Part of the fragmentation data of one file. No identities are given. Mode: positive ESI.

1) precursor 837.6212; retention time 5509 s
184.0732  100, 185.0769  11, 837.6186  82

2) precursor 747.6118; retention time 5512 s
184.0731  100, 185.0766  16, 747.6089  60

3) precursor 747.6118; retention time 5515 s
184.0732  100, 185.0766  15, 606.5535  8, 747.6072  58

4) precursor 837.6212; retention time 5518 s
184.0732  100, 185.0764  12, 837.6175  92

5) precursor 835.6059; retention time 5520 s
184.0732  100, 652.5329  6, 776.5255  12, 835.6006  78

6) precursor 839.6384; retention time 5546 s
184.0731  88, 185.0767  12, 839.6349  100

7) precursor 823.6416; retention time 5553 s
184.0733  100, 185.0765  14, 823.6387  88

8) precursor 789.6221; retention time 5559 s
184.0733  100, 185.0773  18, 789.6185  70

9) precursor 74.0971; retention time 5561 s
42.0351  5, 44.0499  47, 46.0653  100, 74.0968  21

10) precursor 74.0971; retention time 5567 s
44.0502  48, 45.0575  15, 46.0655  100, 57.9356  4,
74.0970  24

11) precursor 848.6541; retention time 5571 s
184.0732  100, 848.6516  89

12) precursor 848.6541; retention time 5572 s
184.0732  100, 848.6512  95

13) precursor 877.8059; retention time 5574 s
577.5178  50, 578.5218  100, 579.5247  7, 603.5334  22,
604.5371  59, 605.5417  5, 877.8021  31

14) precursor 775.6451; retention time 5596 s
184.0731  100, 185.0761  12, 775.6427  45

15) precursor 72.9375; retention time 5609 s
41.0378  3, 45.0341  13, 55.9346  61, 72.9373  100

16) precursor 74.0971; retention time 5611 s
44.0501  58, 45.0570  9, 46.0655  100, 57.9338  11,
74.0967  36

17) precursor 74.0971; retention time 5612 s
44.0496  27, 45.0570  4, 46.0652  100, 74.0957  20

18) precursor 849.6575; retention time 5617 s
184.0733  100, 185.0762  11, 849.6558  75

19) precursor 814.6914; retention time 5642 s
184.0735  100, 185.0763  14, 814.6866  35

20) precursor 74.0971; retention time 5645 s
44.0499  25, 46.0656  100, 74.0963  34

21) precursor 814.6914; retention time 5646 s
184.0732  100, 185.0765  13, 814.6864  25

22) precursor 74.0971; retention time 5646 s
44.0500  33, 45.0577  5, 46.0656  100, 74.0965  15

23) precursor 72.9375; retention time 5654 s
43.0012  6, 43.0182  14, 45.0340  4, 46.0662  6,
55.9344  57, 56.9429  4, 58.0565  3, 72.9369  100

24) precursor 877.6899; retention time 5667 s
184.0729  80, 185.0765  11, 577.5172  18, 578.5204  34,
603.5342  8, 604.5376  17, 877.6865  100

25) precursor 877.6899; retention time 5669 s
86.0964  4, 184.0730  86, 185.0767  11, 576.5065  4,
577.5183  28, 578.5214  60, 579.5241  5, 603.5328  15,
604.5378  31, 877.6858  100

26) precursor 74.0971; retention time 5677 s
44.0501  36, 46.0655  100, 74.0963  13

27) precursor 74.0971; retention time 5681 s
44.0500  24, 45.0578  8, 46.0655  100, 74.0965  18

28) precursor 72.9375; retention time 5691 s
41.0391  15, 43.0186  4, 45.0337  15, 55.9350  53,
57.0563  4, 72.9370  100

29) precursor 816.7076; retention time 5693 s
184.0730  100, 185.0764  15, 816.7009  35

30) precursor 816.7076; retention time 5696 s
184.0730  100, 185.0767  15, 816.7015  31

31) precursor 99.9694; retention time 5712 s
41.0397  17, 44.0505  31, 55.0542  18, 55.9341  46,
56.0487  15, 57.9439  12, 58.0295  100, 67.9355  6,
69.0342  5, 71.9298  58, 72.9370  67

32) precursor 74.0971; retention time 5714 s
44.0499  34, 45.0572  5, 46.0655  100, 74.0967  29

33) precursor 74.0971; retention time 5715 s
44.0500  43, 45.0576  7, 46.0656  100, 74.0961  22

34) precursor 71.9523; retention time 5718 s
42.0341  13, 42.0938  1, 44.0499  16, 55.9349  8,
55.9569  13, 56.1132  2, 70.0660  9, 71.9521  100

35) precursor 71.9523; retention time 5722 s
42.0354  16, 43.0547  7, 44.0379  6, 44.0498  45,
55.9562  22, 71.9512  100

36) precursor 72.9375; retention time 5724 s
41.0390  4, 43.0185  22, 45.0277  8, 45.0343  13,
55.9344  72, 57.0585  6, 72.9369  100

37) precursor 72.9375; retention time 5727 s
42.0350  4, 43.0187  5, 44.0488  5, 45.0332  16,
55.9346  97, 72.9373  100

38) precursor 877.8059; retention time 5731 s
109.1005  4, 121.0993  4, 184.0727  22, 185.0755  4,
263.2363  5, 265.2542  5, 575.5012  16, 576.5056  46,
577.5173  54, 578.5208  100, 579.5323  21, 580.5370  32,
603.5338  36, 604.5365  100, 605.5478  8, 606.5463  4,
877.8010  54

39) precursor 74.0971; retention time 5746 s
44.0499  24, 46.0656  100, 74.0964  25

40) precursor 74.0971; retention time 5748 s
44.0500  38, 46.0655  100, 74.0963  18

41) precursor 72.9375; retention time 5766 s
41.0394  7, 43.0178  12, 45.0334  15, 55.9343  89,
57.0454  5, 58.0642  6, 72.9370  100

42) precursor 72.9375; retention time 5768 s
43.0196  7, 45.0348  20, 55.9346  100, 58.0422  4,
58.0626  10, 72.9370  83

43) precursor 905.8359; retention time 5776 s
46.0656  100, 47.0695  5, 184.0728  13, 905.8288  4

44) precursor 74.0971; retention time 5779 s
44.0501  20, 45.0576  6, 46.0655  100, 74.0965  20

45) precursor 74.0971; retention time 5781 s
44.0500  22, 45.0580  6, 46.0657  100, 74.0966  18

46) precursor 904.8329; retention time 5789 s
46.0654  100, 184.0728  19, 605.5378  4, 904.8279  6

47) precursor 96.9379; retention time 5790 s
41.0390  100, 54.9371  13, 55.9455  98, 68.9815  9

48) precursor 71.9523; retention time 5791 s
40.0503  4, 40.1173  1, 42.0344  16, 44.0502  7,
55.0543  4, 55.9351  11, 55.9566  3, 56.0495  8,
56.0845  1, 57.0572  6, 70.0651  6, 71.9514  100

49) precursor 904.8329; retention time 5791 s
46.0655  100, 184.0731  19

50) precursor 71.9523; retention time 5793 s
42.0346  7, 44.0495  22, 55.9336  3, 55.9567  14,
56.0495  8, 71.9523  100

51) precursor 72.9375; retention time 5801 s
44.0133  3, 45.0158  6, 45.0340  14, 55.9344  60,
72.9372  100

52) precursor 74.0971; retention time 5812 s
44.0500  39, 45.0572  5, 46.0656  100, 74.0967  27

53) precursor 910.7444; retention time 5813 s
259.2063  10, 261.2198  5, 337.2732  5, 595.4733  20,
596.4747  4, 597.4874  6, 599.4991  5, 857.6927  5,
875.7108  100, 876.7135  21

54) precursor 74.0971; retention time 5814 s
44.0499  32, 45.0578  7, 46.0654  100, 74.0967  16

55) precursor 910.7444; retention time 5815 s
107.0862  6, 149.1337  4, 161.1334  6, 259.2034  8,
263.2390  5, 547.4482  5, 571.4715  5, 595.4692  35,
597.4883  10, 599.4993  10, 857.6987  6, 875.7092  100,
876.7119  27

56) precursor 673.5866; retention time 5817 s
73.0287  1, 85.0996  1, 95.0840  1, 97.1001  2,
123.1150  2, 133.1021  1, 236.1182  2, 251.1257  1,
300.2743  1, 303.2271  1, 305.2452  20, 306.2464  2,
369.3510  5, 465.4472  2, 593.3117  1, 603.9738  1,
621.1302  1, 673.5841  100

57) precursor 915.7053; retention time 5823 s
46.0661  11, 74.0963  2, 95.0837  1, 138.1342  1,
213.1610  2, 262.2235  1, 282.2786  1, 304.2578  1,
373.0940  1, 445.1726  1, 574.4959  1, 601.5010  1,
602.4345  1, 617.5307  1, 635.4789  1, 722.1705  1,
852.7086  1, 915.7018  100

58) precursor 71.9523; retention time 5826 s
42.0339  10, 43.9527  12, 44.0510  26, 44.0770  2,
55.0538  1, 55.9572  9, 56.1008  2, 71.9519  100

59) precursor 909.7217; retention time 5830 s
67.0533  1, 81.0697  1, 171.1133  1, 259.2064  5,
337.2758  1, 547.4706  2, 548.4751  2, 573.4856  1,
574.4877  1, 595.4689  5, 597.4860  2, 599.5031  5,
627.4608  1, 629.4760  3, 655.4835  1, 874.6946  3,
875.7115  13, 909.7142  100

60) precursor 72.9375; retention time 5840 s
41.0396  13, 43.0185  8, 43.0364  6, 45.0335  12,
46.0666  7, 55.9346  96, 72.9368  100

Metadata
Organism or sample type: Homo sapiens
Instrument: 6545 Q-TOF LC/MS
Study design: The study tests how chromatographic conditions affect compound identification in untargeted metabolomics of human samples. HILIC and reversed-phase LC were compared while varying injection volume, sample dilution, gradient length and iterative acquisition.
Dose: 10 uL injection
Dataset: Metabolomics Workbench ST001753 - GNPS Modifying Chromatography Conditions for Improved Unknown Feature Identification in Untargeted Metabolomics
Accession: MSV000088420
